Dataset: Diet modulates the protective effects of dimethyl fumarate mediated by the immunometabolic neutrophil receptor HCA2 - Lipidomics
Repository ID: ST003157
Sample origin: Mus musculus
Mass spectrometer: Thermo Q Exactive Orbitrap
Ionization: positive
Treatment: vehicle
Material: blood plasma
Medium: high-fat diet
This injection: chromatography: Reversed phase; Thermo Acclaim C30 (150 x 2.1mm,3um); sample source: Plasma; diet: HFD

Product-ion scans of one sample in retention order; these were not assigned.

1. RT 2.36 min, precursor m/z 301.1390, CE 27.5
mz: 83.9569 91.9525 179.2160
RA: 78 100 97

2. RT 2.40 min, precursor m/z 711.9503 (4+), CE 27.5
mz: 233.2961 309.2799 491.2671 537.7704 600.9938 991.0191
RA: 41 100 51 50 50 65

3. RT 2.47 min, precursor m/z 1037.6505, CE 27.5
mz: 86.0967 104.1073 184.0740 476.3149 494.3258 544.3409
RA: 5 37 100 4 16 9

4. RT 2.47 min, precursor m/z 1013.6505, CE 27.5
mz: 86.0966 104.1074 184.0740 476.3161 494.3259 520.3423
RA: 4 22 100 3 14 4

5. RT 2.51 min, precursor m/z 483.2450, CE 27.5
mz: 86.0968 91.9483 91.9544 104.1071 146.9822 184.0740 185.0775 337.2749
RA: 4 3 4 6 20 100 26 11

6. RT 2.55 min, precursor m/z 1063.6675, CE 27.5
mz: 86.0967 104.1073 184.0740 502.3305 520.3414 526.3303 544.3417
RA: 5 49 100 3 13 5 17

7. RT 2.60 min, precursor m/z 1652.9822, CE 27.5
mz: 126.4458 146.9816 158.6893 189.2825 207.7619 218.6021 220.6551 222.0744 229.5781 329.9454 475.7317 507.2502 566.3226 592.3479 686.8585 1497.7577
RA: 6 6 8 8 8 9 9 10 10 11 11 100 57 11 13 14

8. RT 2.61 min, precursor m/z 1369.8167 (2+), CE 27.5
mz: 300.8464 300.8819 367.7340 457.5573 470.1474 483.2518 507.2499 531.7526 542.3234 543.3237 566.3226 567.3307 777.9914
RA: 8 8 9 9 9 38 100 9 25 11 78 11 10

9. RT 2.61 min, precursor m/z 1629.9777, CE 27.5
mz: 146.9820 483.2502 484.2528 507.2500 508.2516 542.3237 543.3292 566.3234 567.3265 777.7050 873.2515 1299.3009
RA: 9 48 19 100 34 33 12 43 16 3 4 3

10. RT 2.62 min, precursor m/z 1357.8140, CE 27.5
mz: 104.1073 105.1106 146.9823 178.1382 400.4712 483.2504 484.2468 507.2496 508.2507 542.3219 543.3248 566.3220 702.4301 911.5523
RA: 100 4 13 3 3 33 4 59 7 21 4 27 3 3

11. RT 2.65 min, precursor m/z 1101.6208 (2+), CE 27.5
mz: 182.7697 202.3228 245.9262 483.2500 499.2237 518.1312 523.2241 542.3243 558.2963 582.2971
RA: 7 7 6 23 84 8 100 13 85 73

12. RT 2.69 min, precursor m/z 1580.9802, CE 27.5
mz: 146.9825 483.2498 534.3618 542.3237
RA: 5 100 3 67

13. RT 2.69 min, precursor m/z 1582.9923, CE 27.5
mz: 146.9819 184.0738 483.2497 484.2529 485.2560 502.3296 520.3418 526.3333 534.3594 542.3232 543.3273 544.3356
RA: 6 49 100 59 12 11 47 4 4 63 36 32

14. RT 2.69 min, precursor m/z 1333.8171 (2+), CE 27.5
mz: 483.2496 484.2534 507.2500 508.2562 534.3621 542.3235 543.3264 566.3228 567.3289
RA: 100 15 26 4 3 89 15 19 5

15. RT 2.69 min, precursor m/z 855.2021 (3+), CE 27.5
mz: 177.1126 195.1229 221.1395 239.1499 243.1242 283.1761 287.1507 307.2636 309.2794 310.2826 327.2020 371.2293 375.2024 418.3781 419.2293 503.3170 727.3979 1305.9933 1405.6787 1583.4745 1701.7728 1930.9371
RA: 32 6 7 8 4 15 4 20 100 7 9 8 7 4 5 4 4 5 5 5 5 6

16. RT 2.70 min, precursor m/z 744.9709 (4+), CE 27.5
mz: 221.1369 234.2293 283.2628 309.2800 310.2831 415.2575 1873.2242 2583.5334 2684.7361
RA: 8 8 17 100 25 11 13 15 15

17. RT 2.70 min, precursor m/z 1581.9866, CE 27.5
mz: 146.9821 483.2496 484.2527 542.3234 543.3270
RA: 5 100 29 66 26

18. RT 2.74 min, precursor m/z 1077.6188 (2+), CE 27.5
mz: 483.2507 499.2238 542.3222 558.2975
RA: 24 100 14 100

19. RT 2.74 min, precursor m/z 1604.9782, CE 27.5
mz: 121.6321 140.6243 146.9818 161.5119 190.7581 240.8139 253.4454 265.5820 356.2521 376.5264 421.0661 483.2492 484.2472 507.2492 542.3234 566.3267 1574.8816
RA: 3 4 6 4 5 5 5 5 5 6 6 100 7 42 55 23 7

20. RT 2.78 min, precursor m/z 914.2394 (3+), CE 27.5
mz: 195.1234 199.0970 221.1400 239.1501 243.1238 283.1775 307.2644 309.2795 310.2834 327.2011 371.2317 507.2785
RA: 3 3 5 5 4 7 9 100 17 8 5 4

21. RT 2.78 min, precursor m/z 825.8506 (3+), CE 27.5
mz: 175.0968 177.1126 181.0859 199.0958 221.1387 239.1501 243.1248 283.1756 283.2644 287.1493 307.2639 308.2674 309.2795 310.2838 327.2027 371.2304 375.2021 415.2572 501.6113 551.3094 775.6310 830.7572
RA: 4 29 4 6 5 9 4 7 8 6 18 5 100 11 4 5 7 5 4 4 4 4

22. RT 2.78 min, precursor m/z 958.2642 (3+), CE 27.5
mz: 199.0954 221.1386 239.1494 243.1230 283.1759 307.2635 309.2794 310.2827 327.2021 371.2300 375.2040 415.2550 419.2292 459.2823 944.9204 2729.4412
RA: 3 4 3 4 6 7 100 18 5 6 3 4 5 4 3 4

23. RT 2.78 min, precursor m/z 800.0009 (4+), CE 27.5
mz: 283.1743 307.2648 309.2794 310.2841 327.2017 331.1744 371.2303 415.2558 423.6126 463.2584 753.0880 914.1925 1078.3292 1415.0734
RA: 8 7 100 16 7 6 5 5 4 5 4 4 5 5

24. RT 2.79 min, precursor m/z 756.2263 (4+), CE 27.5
mz: 221.1391 239.1489 243.1248 281.2489 283.1754 283.2641 307.2666 309.2794 310.2836 327.2027 331.1737 371.2303 375.2043 415.2520 459.2809 503.3135 620.7391 948.8985
RA: 8 6 4 4 8 8 4 100 12 9 4 5 5 6 3 4 3 3

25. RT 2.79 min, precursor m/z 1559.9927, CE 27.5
mz: 131.0999 138.5140 155.7952 184.0736 201.1586 324.2711 358.7906 483.2505 520.3421 542.3248 995.8893
RA: 36 30 30 57 48 51 59 86 100 59 77

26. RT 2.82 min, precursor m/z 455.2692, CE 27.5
mz: 85.0524 90.0376 91.9510 119.0735 120.0811 121.0891 146.0604 152.0533 161.0714 163.1117 175.0868 176.0950 186.0919 189.1028 203.1185 235.0905 236.0984 237.1059 343.1489 399.2111 455.2746
RA: 22 5 3 5 31 4 15 18 4 4 6 6 4 14 48 81 71 6 6 100 6

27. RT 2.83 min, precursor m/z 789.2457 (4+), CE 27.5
mz: 221.1382 239.1494 243.1240 283.1761 283.2646 287.1476 309.2795 310.2812 327.2022 371.2266 375.1994 415.2546 419.2287 463.2594 1163.5167 1795.9602 1895.0598
RA: 4 7 4 7 5 3 100 15 6 4 4 6 4 3 4 4 4

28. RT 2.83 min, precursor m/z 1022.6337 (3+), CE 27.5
mz: 221.3534 247.5581 251.5767 256.2841 259.5713 283.1773 309.2791 310.2821 310.5952 327.2047 415.2585 844.9692 1072.1102 1242.7454 1389.9508 2205.3691 2475.2217
RA: 9 9 10 14 11 11 100 14 11 14 15 16 20 15 17 17 16

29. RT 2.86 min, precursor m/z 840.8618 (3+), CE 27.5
mz: 175.0967 177.1127 184.0739 195.1230 221.1387 239.1496 283.1759 283.2648 287.1500 309.2795 310.2828 327.2021 371.2296 419.2293
RA: 4 17 8 5 3 9 7 7 4 100 16 6 5 3

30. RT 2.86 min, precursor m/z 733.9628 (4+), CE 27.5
mz: 221.1389 239.1495 265.1643 267.3406 283.1760 283.2650 287.1499 309.2798 310.2823 331.1764 371.2276 375.2066 463.2632 528.2231 931.8031 1689.4436
RA: 4 8 4 4 7 16 4 100 20 6 4 4 4 4 4 4

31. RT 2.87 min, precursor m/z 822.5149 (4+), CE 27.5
mz: 239.1495 283.1768 309.2797 310.2822 327.2028 331.1741 371.2305 415.2577 463.2583 802.2833 1783.5803 1998.5981 2723.2231
RA: 3 6 100 21 6 3 3 7 5 3 4 4 5

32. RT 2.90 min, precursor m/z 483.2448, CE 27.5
mz: 87.0999 91.9511 104.1074 105.1110 146.9822 184.0740 185.0775 465.3215 483.2496
RA: 9 30 82 20 30 100 32 12 40

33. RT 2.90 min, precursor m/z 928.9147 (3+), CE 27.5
mz: 199.0970 221.1385 239.1492 283.1761 309.2795 310.2833 327.2021 371.2291 375.2018 415.2552 463.2567
RA: 4 3 5 6 100 14 4 5 3 3 4

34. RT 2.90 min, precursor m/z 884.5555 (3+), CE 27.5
mz: 199.0963 221.1390 239.1497 243.1231 283.1753 309.2794 310.2829 327.2033 371.2297 375.2021 415.2544 419.2328
RA: 3 3 7 3 6 100 11 6 4 3 3 4

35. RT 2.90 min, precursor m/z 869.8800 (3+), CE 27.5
mz: 195.1231 221.1383 239.1493 243.1236 283.1765 283.2634 287.1501 307.2646 309.2795 310.2828 327.2008 331.1765 371.2280 375.2034 415.2575 463.2552
RA: 3 5 7 4 7 4 4 9 100 17 7 4 4 4 3 4

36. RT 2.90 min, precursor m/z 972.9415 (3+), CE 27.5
mz: 221.1388 283.1766 309.2796 310.2834 327.2029 371.2289 415.2545 419.2299 463.2557 2875.3303
RA: 4 7 100 14 6 6 4 3 3 3

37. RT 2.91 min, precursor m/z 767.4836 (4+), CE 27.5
mz: 221.1386 239.1494 243.1231 265.2541 283.1761 283.2636 287.1494 309.2795 310.2830 327.2020 331.1776 371.2286 375.2034 415.2563 459.2803
RA: 5 5 4 3 7 9 5 100 19 6 4 6 3 4 3

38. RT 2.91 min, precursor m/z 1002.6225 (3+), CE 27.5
mz: 283.1763 307.2641 309.2794 309.3149 310.2829 327.2026 371.2307 392.2699 851.7316 1237.7783 1661.3622
RA: 3 8 100 5 20 5 5 3 4 4 6

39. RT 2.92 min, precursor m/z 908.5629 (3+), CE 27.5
mz: 195.1226 239.1494 283.1758 287.1486 309.2797 310.2834 327.2026 375.2029 402.0374 448.0814 526.5566 926.4213 1351.7203 2104.8665
RA: 4 4 9 5 100 13 10 5 4 4 4 6 5 6

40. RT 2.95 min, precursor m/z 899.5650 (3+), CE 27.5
mz: 195.1229 239.1493 283.1755 309.2797 310.2833 327.2017 371.2301 375.2032 415.2559 419.2292
RA: 3 5 6 100 14 4 4 4 3 3

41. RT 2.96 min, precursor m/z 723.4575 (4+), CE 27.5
mz: 221.1391 239.1498 283.1770 283.2643 287.1515 309.2795 309.3146 310.2826 327.2033 331.1758 351.3992 371.2283 415.2603 508.4385 1663.1021
RA: 6 6 6 11 6 100 4 20 6 5 3 5 5 4 4

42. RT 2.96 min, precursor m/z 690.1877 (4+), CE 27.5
mz: 197.0320 283.2637 309.2787 310.2816 328.7184 347.4878 796.6596 1098.2843 1208.1232 1477.8226 1573.6086
RA: 9 24 100 16 10 10 13 13 13 14 15

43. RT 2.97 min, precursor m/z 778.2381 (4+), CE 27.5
mz: 239.1502 283.1761 309.2795 310.2827 327.2017 371.2293 375.2018 415.2554 507.2803 551.3090 1775.9503 2161.0283 2840.6946
RA: 4 5 100 17 7 5 5 4 3 4 3 3 3

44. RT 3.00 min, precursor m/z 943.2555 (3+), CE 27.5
mz: 239.1493 283.1765 309.2795 310.2828 327.2014 371.2262 415.2556 419.2275 463.2564
RA: 4 5 100 18 5 5 4 4 3

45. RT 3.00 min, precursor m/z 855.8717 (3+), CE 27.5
mz: 177.1126 195.1230 199.0971 221.1390 239.1497 283.1752 283.2626 287.1501 309.2794 310.2826 327.2021 371.2280 375.2028
RA: 19 4 4 3 7 7 5 3 100 27 7 6 4

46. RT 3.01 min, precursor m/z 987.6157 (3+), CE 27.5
mz: 221.1388 239.1485 283.1753 287.1488 309.2797 310.2828 322.5932 327.2030 371.2276 375.2012 507.2831 1187.8666 1318.3602 2120.7117
RA: 3 4 5 3 100 14 3 4 4 3 3 3 4 4

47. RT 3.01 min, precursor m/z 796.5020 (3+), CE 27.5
mz: 175.0965 177.1128 199.0961 221.1399 239.1485 243.1228 283.1758 283.2640 287.1497 307.2639 309.2794 310.2826 327.2021 331.1779 375.2024 415.2548 1759.5956
RA: 6 22 4 3 6 3 9 4 4 3 100 14 5 4 3 3 3

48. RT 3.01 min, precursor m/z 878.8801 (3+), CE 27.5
mz: 199.0972 221.1395 239.1500 283.1768 309.2794 310.2829 327.2027 371.2300 419.2276 2156.5349
RA: 5 3 7 8 100 18 5 5 4 3

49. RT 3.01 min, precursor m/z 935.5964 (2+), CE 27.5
mz: 131.0702 133.0864 138.1393 151.9935 155.0711 161.1317 177.1121 283.2643 284.2679 289.1232 289.2555 307.2643 309.2787 695.2968 944.3100 1142.4476
RA: 6 100 5 5 11 6 34 50 9 8 10 70 38 11 11 10

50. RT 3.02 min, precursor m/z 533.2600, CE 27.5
mz: 66.8849 91.9490 91.9540 146.9826 165.2019 169.0692 248.1277 439.9415 495.0695 533.2665
RA: 28 74 46 46 35 37 31 32 37 100

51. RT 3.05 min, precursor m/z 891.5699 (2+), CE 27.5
mz: 130.2509 131.0704 133.0862 155.0702 164.2701 175.0969 177.1123 213.2164 230.5557 283.1754 283.2649 284.2668 307.2638 308.2693 309.2797 331.1740 351.2908 380.7943 768.8332 797.6904 1599.8818
RA: 5 7 100 7 6 6 32 6 6 7 64 16 83 8 21 13 7 7 8 9 12

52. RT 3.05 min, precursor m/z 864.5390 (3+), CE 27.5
mz: 199.0968 239.1503 243.1233 283.1767 309.2793 310.2820 327.2032 371.2317 375.2019 415.2574 463.2561 496.3526
RA: 4 6 4 7 100 18 4 5 3 3 4 3

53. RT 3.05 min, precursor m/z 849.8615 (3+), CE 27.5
mz: 175.0968 177.1125 221.1385 239.1496 283.1768 309.2795 310.2828 327.2017 371.2287
RA: 4 17 3 5 7 100 18 8 5

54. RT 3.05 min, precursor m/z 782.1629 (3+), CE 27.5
mz: 177.1126 195.1233 199.0976 239.1492 243.1225 283.1760 283.2635 287.1491 307.2643 308.2668 309.2797 310.2829 327.2030 371.2304 375.2018 477.7362 633.5321 662.5688 756.1970 1050.1381 1159.7904 1575.1213
RA: 25 5 5 9 4 7 9 4 13 5 100 17 5 7 5 4 4 4 4 4 4 5

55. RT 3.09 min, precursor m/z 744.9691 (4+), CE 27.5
mz: 239.1499 265.2560 283.1770 309.2794 310.2838 331.1771 371.2281 383.7097 483.5398 587.9302 761.4388
RA: 8 4 6 100 8 6 7 5 5 5 6

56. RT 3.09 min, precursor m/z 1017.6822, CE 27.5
mz: 86.0967 104.1073 184.0739 478.3316 496.3413 522.3566
RA: 3 23 100 4 16 4

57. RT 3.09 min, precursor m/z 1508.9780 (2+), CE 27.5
mz: 459.2495 510.3576 518.3234 1013.6583
RA: 58 4 100 12

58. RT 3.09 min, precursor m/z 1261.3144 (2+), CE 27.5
mz: 459.2493 460.2540 510.3570 518.3233 519.3269 1013.6578 1014.6550
RA: 80 11 3 100 16 8 3

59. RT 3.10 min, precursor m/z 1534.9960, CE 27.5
mz: 114.2208 114.7732 146.9820 339.2911 349.6618 387.2039 459.2490 482.2231 485.2652 518.3223 544.3375
RA: 6 6 28 11 7 7 100 7 47 98 58

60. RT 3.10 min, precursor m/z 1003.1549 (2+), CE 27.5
mz: 151.9816 161.4906 175.0971 177.1121 184.0736 193.1156 194.3768 198.0896 202.8077 261.1107 266.3010 309.2787 310.2838 478.3311 496.3409 510.3618 655.0962 828.9755 1016.9634 1330.5449
RA: 6 6 7 21 36 7 6 10 7 7 7 100 29 24 32 13 11 11 10 10

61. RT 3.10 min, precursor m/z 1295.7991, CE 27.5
mz: 91.9485 91.9549 104.1074 133.0866 219.7649 309.2804 331.3005 400.2904 459.2478 511.3527 518.3239 519.3208 575.4495 691.8994 773.4211
RA: 28 20 100 24 6 31 7 7 59 8 48 8 7 7 7

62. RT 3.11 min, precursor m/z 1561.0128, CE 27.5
mz: 126.4172 184.0742 219.5908 430.1907 459.2485 479.6049 496.3413 518.3273
RA: 27 93 36 42 70 47 100 49

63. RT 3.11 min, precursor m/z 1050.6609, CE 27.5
mz: 91.9498 102.8943 104.1073 119.0027 128.9424 184.0742 248.9153 276.8706 293.9846 385.7132 405.8186 415.7833 439.7738
RA: 28 5 21 5 5 100 5 6 5 6 6 6 8
